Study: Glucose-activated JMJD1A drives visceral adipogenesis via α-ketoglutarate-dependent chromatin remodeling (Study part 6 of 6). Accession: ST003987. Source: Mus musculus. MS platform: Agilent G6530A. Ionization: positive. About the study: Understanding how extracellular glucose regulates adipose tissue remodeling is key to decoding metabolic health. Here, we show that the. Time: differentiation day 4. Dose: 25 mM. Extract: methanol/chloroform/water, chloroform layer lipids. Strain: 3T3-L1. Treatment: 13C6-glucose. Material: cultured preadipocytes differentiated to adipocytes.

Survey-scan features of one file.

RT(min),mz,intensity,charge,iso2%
13.83,463.447,5.6e3,1,5
13.84,668.588,3.3e5,1,6
13.84,706.595,3.7e3,-,-
13.84,673.599,3.6e3,1,62
13.84,730.599,1.4e3,1,-
13.85,872.709,3.6e3,1,20
13.85,677.610,2.0e3,1,-
13.86,575.503,3.6e4,1,9
13.86,1072.144,1.1e4,1,22
13.86,580.611,2.6e3,1,-
13.87,536.581,6.1e5,1,3
13.87,836.734,1.8e3,1,-
13.91,694.602,4.8e4,1,9
13.91,697.609,4.7e3,1,33
13.92,369.351,4.2e3,1,-
13.92,810.716,1.7e3,1,-
13.93,601.520,3.5e3,1,-
13.94,632.633,9.3e3,1,18
13.94,650.646,7.0e3,1,18
13.95,656.587,2.9e5,1,5
13.95,661.599,1.3e3,1,78
14.01,682.603,5.3e5,1,6
14.01,687.615,4.0e3,1,58
14.01,691.631,1.4e3,1,81
14.04,494.529,3.0e3,1,-
14.04,550.591,2.8e3,1,16
14.04,578.517,1.5e3,-,-
14.05,708.617,9.7e4,1,9
14.06,713.629,2.2e3,-,-
14.07,603.532,2.7e3,1,-
14.07,803.707,1.3e3,1,17
14.08,549.486,5.6e3,1,-
14.08,838.747,2.3e3,1,-
14.11,670.603,4.7e4,1,7
14.12,734.631,1.2e4,1,17
14.13,369.336,1.4e3,-,-
14.16,696.613,5.7e4,1,7
14.17,814.670,2.4e3,1,20
14.17,724.637,2.1e3,-,-
14.18,725.640,2.0e3,1,35
14.21,722.631,1.2e4,1,-
14.21,564.606,4.4e3,1,12
14.26,684.616,3.9e4,1,7
14.26,748.646,2.0e3,1,26
14.28,476.480,1.6e3,1,-
14.30,710.632,8.8e4,1,7
14.32,551.499,1.6e3,-,-
14.36,736.649,4.2e4,1,10
14.40,698.626,5.0e3,1,12
14.42,762.662,2.2e4,1,16
14.42,765.670,2.9e3,1,30
14.43,522.561,8.0e3,1,8
14.43,369.337,1.5e3,-,-
14.46,724.642,1.1e4,1,12
14.52,753.670,1.5e3,1,34
14.53,750.660,8.8e3,1,16
14.56,167.034,2.3e3,1,-
14.58,712.647,1.2e4,1,10
14.58,776.675,7.2e3,1,22
14.58,187.128,1.4e3,-,-
14.58,779.684,1.4e3,1,43
14.63,738.659,4.9e4,1,9
14.66,171.149,2.4e3,-,-
14.69,764.679,1.4e5,1,8
14.69,769.689,2.9e3,1,-
14.69,771.697,1.7e3,1,75
14.71,504.514,2.8e3,1,-
14.75,726.659,2.0e3,1,-
14.75,801.725,1.6e3,-,-
14.76,790.695,2.1e5,1,9
14.76,797.712,3.4e3,1,65
14.76,818.712,2.0e3,-,-
14.77,793.702,2.5e4,1,20
14.77,795.634,4.7e3,1,16
14.78,812.654,2.0e3,1,-
14.81,752.675,1.4e4,1,11
14.86,550.592,7.1e3,1,8
14.89,778.693,5.7e4,1,11
14.89,783.709,2.3e3,1,67
14.89,787.718,1.3e3,1,60
14.92,816.710,3.7e3,1,-
14.96,740.679,1.3e4,1,11
14.96,811.728,1.6e3,1,92
14.96,810.725,1.4e3,-,-
14.97,804.709,4.1e4,1,13
14.97,807.717,6.0e3,1,37
15.02,766.695,1.8e5,1,7
15.02,773.712,1.5e3,1,78
15.08,805.735,2.8e3,-,-
15.09,792.711,6.3e5,1,10
15.09,799.730,7.7e3,1,70
15.09,807.741,1.6e3,-,-
15.10,803.744,3.5e3,-,-
15.17,818.731,7.3e5,1,14
15.17,821.736,1.4e5,1,16
15.17,825.750,1.2e4,1,74
15.17,829.758,5.9e3,1,58
15.17,754.693,3.2e3,1,19
15.17,832.755,2.6e3,1,-
15.18,846.746,3.7e3,-,-
15.20,892.738,1.9e3,1,-
15.21,532.544,1.9e3,1,-
15.26,780.710,7.0e4,1,9
15.27,785.720,1.7e3,1,70
15.28,868.738,2.3e3,1,31
15.31,817.757,2.3e3,-,-
15.32,806.729,2.5e5,1,11
15.32,813.748,6.5e3,1,65
15.37,844.739,6.6e3,1,-
15.40,832.743,6.0e4,1,13
15.40,768.712,5.3e4,1,7
15.40,835.752,9.4e3,1,31
15.40,839.761,2.1e3,1,81
15.48,809.754,1.7e3,-,-
15.49,794.727,6.6e5,1,10
15.49,801.744,4.8e3,1,72
15.49,805.759,2.2e3,-,-
15.57,820.746,1.2e6,1,15
15.57,827.761,1.6e4,1,72
15.57,831.772,7.2e3,1,67
15.58,835.778,2.9e3,1,54
15.60,894.754,3.0e3,1,-
15.65,782.721,1.2e4,1,13
15.65,853.778,4.4e3,1,68
15.67,846.759,3.9e5,1,13
15.67,849.768,6.8e4,1,16
15.67,857.787,1.8e3,-,-
15.68,874.775,2.3e3,-,-
15.69,870.752,3.9e3,1,-
15.74,808.743,2.1e5,1,10
15.74,815.761,3.0e3,1,77
15.74,819.771,1.7e3,-,-
15.76,896.768,3.6e3,1,-
15.82,845.788,1.4e3,-,-
15.83,834.759,1.7e5,1,12
15.84,841.776,3.5e3,1,68
15.85,872.768,4.7e3,1,-
15.91,863.780,3.3e3,-,-
15.92,860.772,1.3e4,1,22
15.92,801.750,1.3e3,1,61
15.93,796.743,1.7e5,1,7
15.96,864.783,1.9e3,-,-
16.01,837.786,2.0e3,1,-
16.02,822.761,9.7e5,1,13
16.02,829.775,7.3e3,1,-
16.02,831.785,4.9e3,1,73
16.06,896.769,1.7e3,1,-
16.07,338.340,2.0e3,-,-
16.11,861.796,1.5e3,-,-
16.12,848.776,6.7e5,1,14
16.12,857.800,4.5e3,1,49
16.12,862.798,1.5e3,1,-
16.14,922.783,1.8e3,1,-
16.21,874.791,1.0e5,1,15
16.21,877.795,1.9e4,1,18
16.23,810.756,2.8e4,1,11
16.24,901.798,1.3e3,1,-
16.25,898.785,3.7e3,1,-
16.28,171.146,2.2e3,-,-
16.32,836.774,9.2e4,1,11
16.32,842.788,1.9e3,1,54
16.32,845.798,1.3e3,1,67
16.34,924.800,2.2e3,1,28
16.42,862.789,2.9e4,1,16
16.43,806.757,1.9e3,1,-
16.44,535.506,1.4e3,1,-
16.45,900.798,1.8e3,-,-
16.49,889.798,1.4e3,-,-
16.53,888.800,2.3e3,-,-
16.54,832.786,1.4e3,1,46
16.55,824.774,2.4e5,1,8
16.65,850.794,4.3e5,1,11
16.65,859.814,1.9e3,1,52
16.66,857.804,2.8e3,1,-
16.74,876.807,1.9e5,1,12
16.85,902.817,2.1e4,1,19
16.86,905.825,4.2e3,1,-
16.90,838.786,4.7e3,1,19
16.94,926.814,1.7e3,1,-
16.98,864.799,7.0e3,1,18
17.01,808.773,3.1e3,1,19
17.01,537.522,2.2e3,1,-
17.04,535.506,2.4e3,1,-
17.10,890.816,2.4e3,1,24
17.12,834.789,2.9e3,1,23
17.27,852.801,1.7e4,1,13
17.30,370.354,1.3e3,-,-
17.35,369.351,5.0e3,-,-
17.38,878.819,3.4e4,1,12
17.49,904.832,9.6e3,1,20
17.72,537.522,4.3e3,1,9
17.74,171.149,2.4e3,-,-
17.80,836.802,3.0e3,1,22
17.82,563.539,3.0e3,1,-
17.91,862.819,2.3e3,1,-
18.20,906.846,1.8e3,1,26
18.32,369.351,1.1e4,1,4
19.06,171.149,2.5e3,-,-
19.90,171.149,2.2e3,-,-
